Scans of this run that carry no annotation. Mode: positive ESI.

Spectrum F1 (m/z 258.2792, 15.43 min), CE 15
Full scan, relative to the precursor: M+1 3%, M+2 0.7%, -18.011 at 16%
Peak: 93.0665, Intensity: 0.564; Peak: 143.0791, Intensity: 1.000; Peak: 144.0460, Intensity: 0.846; Peak: 145.0751, Intensity: 0.615; Peak: 153.0040, Intensity: 0.769; Peak: 153.0690, Intensity: 0.428;
Peak: 154.0792, Intensity: 0.667; Peak: 157.0695, Intensity: 0.425; Peak: 164.9662, Intensity: 0.769; Peak: 167.0707, Intensity: 0.504; Peak: 214.1413, Intensity: 0.385; Peak: 233.1450, Intensity: 0.590;
Peak: 240.2636, Intensity: 0.538

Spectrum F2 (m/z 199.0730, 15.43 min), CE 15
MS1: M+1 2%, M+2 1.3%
Peak: 91.0560, Intensity: 0.607; Peak: 95.0640, Intensity: 0.536; Peak: 129.0693, Intensity: 1.000; Peak: 170.0006, Intensity: 0.964; Peak: 185.1284, Intensity: 0.607

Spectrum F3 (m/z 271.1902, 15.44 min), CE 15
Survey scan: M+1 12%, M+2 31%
Peak: 82.8955, Intensity: 0.428; Peak: 109.0082, Intensity: 0.333; Peak: 115.0560, Intensity: 0.516; Peak: 138.8949, Intensity: 0.333; Peak: 139.0594, Intensity: 0.327; Peak: 140.1503, Intensity: 0.289;
Peak: 159.1194, Intensity: 0.277; Peak: 163.1471, Intensity: 0.296; Peak: 167.0739, Intensity: 0.302; Peak: 180.0836, Intensity: 0.296; Peak: 185.0351, Intensity: 0.415; Peak: 193.0717, Intensity: 0.277;
Peak: 211.1166, Intensity: 0.472; Peak: 214.0365, Intensity: 0.346; Peak: 225.1286, Intensity: 0.415; Peak: 229.9175, Intensity: 0.365; Peak: 255.1716, Intensity: 1.000; Peak: 256.1786, Intensity: 0.284

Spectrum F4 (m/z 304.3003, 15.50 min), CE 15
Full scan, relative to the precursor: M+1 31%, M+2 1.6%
Peak: 59.9510, Intensity: 0.412; Peak: 70.0486, Intensity: 0.490; Peak: 91.0553, Intensity: 0.579; Peak: 109.0656, Intensity: 0.546; Peak: 112.1027, Intensity: 0.434; Peak: 177.0594, Intensity: 0.423;
Peak: 180.0762, Intensity: 0.423; Peak: 181.1728, Intensity: 0.446; Peak: 185.0946, Intensity: 0.546; Peak: 212.2361, Intensity: 0.648; Peak: 212.2417, Intensity: 1.000; Peak: 214.0859, Intensity: 0.412;
Peak: 255.1570, Intensity: 0.535; Peak: 258.2556, Intensity: 0.446; Peak: 265.1733, Intensity: 0.446; Peak: 288.8741, Intensity: 0.446; Peak: 288.9317, Intensity: 0.602; Peak: 289.1346, Intensity: 0.713

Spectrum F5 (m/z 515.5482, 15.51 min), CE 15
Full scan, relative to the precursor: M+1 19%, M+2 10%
Peak: 85.8704, Intensity: 0.043; Peak: 127.1715, Intensity: 0.042; Peak: 133.1533, Intensity: 0.064; Peak: 159.0982, Intensity: 0.042; Peak: 168.9290, Intensity: 0.062; Peak: 168.9877, Intensity: 0.055;
Peak: 258.2728, Intensity: 0.280; Peak: 258.2783, Intensity: 1.000; Peak: 259.2799, Intensity: 0.216; Peak: 259.2882, Intensity: 0.080; Peak: 265.2965, Intensity: 0.048; Peak: 404.8142, Intensity: 0.050;
Peak: 406.8010, Intensity: 0.044; Peak: 409.0150, Intensity: 0.046; Peak: 422.4664, Intensity: 0.061; Peak: 429.0824, Intensity: 0.047; Peak: 503.4819, Intensity: 0.101; Peak: 512.2123, Intensity: 0.056

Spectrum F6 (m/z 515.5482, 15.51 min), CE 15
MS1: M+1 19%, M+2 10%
Peak: 105.0704, Intensity: 0.036; Peak: 212.2343, Intensity: 0.034; Peak: 258.2793, Intensity: 1.000; Peak: 259.2835, Intensity: 0.131; Peak: 260.2856, Intensity: 0.063; Peak: 265.9645, Intensity: 0.035;
Peak: 297.2234, Intensity: 0.036; Peak: 314.7968, Intensity: 0.060; Peak: 316.7939, Intensity: 0.042; Peak: 332.1349, Intensity: 0.036; Peak: 360.8018, Intensity: 0.066; Peak: 397.8830, Intensity: 0.031;
Peak: 403.2661, Intensity: 0.041; Peak: 404.7866, Intensity: 0.081; Peak: 405.7943, Intensity: 0.035; Peak: 406.7964, Intensity: 0.067; Peak: 451.7870, Intensity: 0.041; Peak: 501.6985, Intensity: 0.052

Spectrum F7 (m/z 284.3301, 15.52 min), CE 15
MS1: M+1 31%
Peak: 94.8896, Intensity: 0.107; Peak: 95.0155, Intensity: 0.120; Peak: 135.8756, Intensity: 0.100; Peak: 135.9415, Intensity: 0.148; Peak: 137.9718, Intensity: 0.085; Peak: 145.9209, Intensity: 0.079;
Peak: 153.8057, Intensity: 0.072; Peak: 154.0693, Intensity: 0.076; Peak: 159.9630, Intensity: 0.111; Peak: 170.8878, Intensity: 0.077; Peak: 179.8808, Intensity: 0.120; Peak: 180.1451, Intensity: 0.116;
Peak: 200.0294, Intensity: 0.127; Peak: 240.2567, Intensity: 0.120; Peak: 262.8562, Intensity: 0.079; Peak: 266.1755, Intensity: 0.111; Peak: 282.8291, Intensity: 0.140; Peak: 284.3311, Intensity: 1.000

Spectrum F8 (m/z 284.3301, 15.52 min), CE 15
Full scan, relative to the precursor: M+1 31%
Peak: 125.1014, Intensity: 0.023; Peak: 152.0647, Intensity: 0.026; Peak: 156.0953, Intensity: 0.021; Peak: 167.0701, Intensity: 0.021; Peak: 180.0831, Intensity: 0.016; Peak: 181.0887, Intensity: 0.018;
Peak: 182.1055, Intensity: 0.018; Peak: 184.0365, Intensity: 0.016; Peak: 195.8158, Intensity: 0.017; Peak: 198.0664, Intensity: 0.021; Peak: 199.2468, Intensity: 0.036; Peak: 211.0532, Intensity: 0.021;
Peak: 242.0628, Intensity: 0.020; Peak: 256.0744, Intensity: 0.024; Peak: 256.1180, Intensity: 0.032; Peak: 268.1733, Intensity: 0.017; Peak: 269.0664, Intensity: 0.020; Peak: 284.3306, Intensity: 1.000

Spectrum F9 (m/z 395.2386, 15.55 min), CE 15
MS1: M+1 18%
Peak: 54.9206, Intensity: 0.320; Peak: 63.8975, Intensity: 0.476; Peak: 143.0909, Intensity: 0.463; Peak: 185.0562, Intensity: 0.374; Peak: 218.8898, Intensity: 0.503; Peak: 235.9746, Intensity: 0.333;
Peak: 259.9630, Intensity: 0.388; Peak: 262.7827, Intensity: 0.428; Peak: 281.8339, Intensity: 0.279; Peak: 298.3236, Intensity: 0.354; Peak: 304.8665, Intensity: 0.265; Peak: 307.0057, Intensity: 0.292;
Peak: 310.0107, Intensity: 0.279; Peak: 340.9557, Intensity: 0.320; Peak: 350.2341, Intensity: 0.279; Peak: 355.2390, Intensity: 0.374; Peak: 392.0456, Intensity: 0.320; Peak: 395.2396, Intensity: 1.000

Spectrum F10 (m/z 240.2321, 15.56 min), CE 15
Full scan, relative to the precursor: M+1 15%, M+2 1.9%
Peak: 54.0504, Intensity: 0.362; Peak: 56.0294, Intensity: 0.411; Peak: 93.9820, Intensity: 0.277; Peak: 95.0886, Intensity: 0.227; Peak: 107.1051, Intensity: 0.262; Peak: 108.9248, Intensity: 0.298;
Peak: 113.9129, Intensity: 0.291; Peak: 118.1432, Intensity: 0.354; Peak: 127.9652, Intensity: 0.262; Peak: 141.0548, Intensity: 0.376; Peak: 141.0729, Intensity: 0.461; Peak: 145.1060, Intensity: 0.539;
Peak: 147.1186, Intensity: 0.532; Peak: 181.9828, Intensity: 0.227; Peak: 223.1522, Intensity: 0.347; Peak: 225.0898, Intensity: 0.298; Peak: 237.8341, Intensity: 0.326; Peak: 240.2332, Intensity: 1.000

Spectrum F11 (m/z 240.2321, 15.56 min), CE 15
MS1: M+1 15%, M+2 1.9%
Peak: 67.0541, Intensity: 0.251; Peak: 87.0792, Intensity: 0.285; Peak: 107.0831, Intensity: 0.240; Peak: 109.0639, Intensity: 0.217; Peak: 115.0560, Intensity: 0.294; Peak: 131.0582, Intensity: 0.171;
Peak: 136.0617, Intensity: 0.377; Peak: 145.0882, Intensity: 0.215; Peak: 172.1834, Intensity: 0.217; Peak: 183.1758, Intensity: 0.320; Peak: 225.0368, Intensity: 0.240; Peak: 240.2312, Intensity: 1.000

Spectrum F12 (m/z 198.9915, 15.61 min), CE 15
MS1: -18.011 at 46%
Peak: 77.0381, Intensity: 0.514; Peak: 95.0846, Intensity: 0.676; Peak: 141.0755, Intensity: 0.502; Peak: 155.0826, Intensity: 0.973; Peak: 166.0112, Intensity: 1.000

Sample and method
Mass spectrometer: Waters SYNAPT G2-S
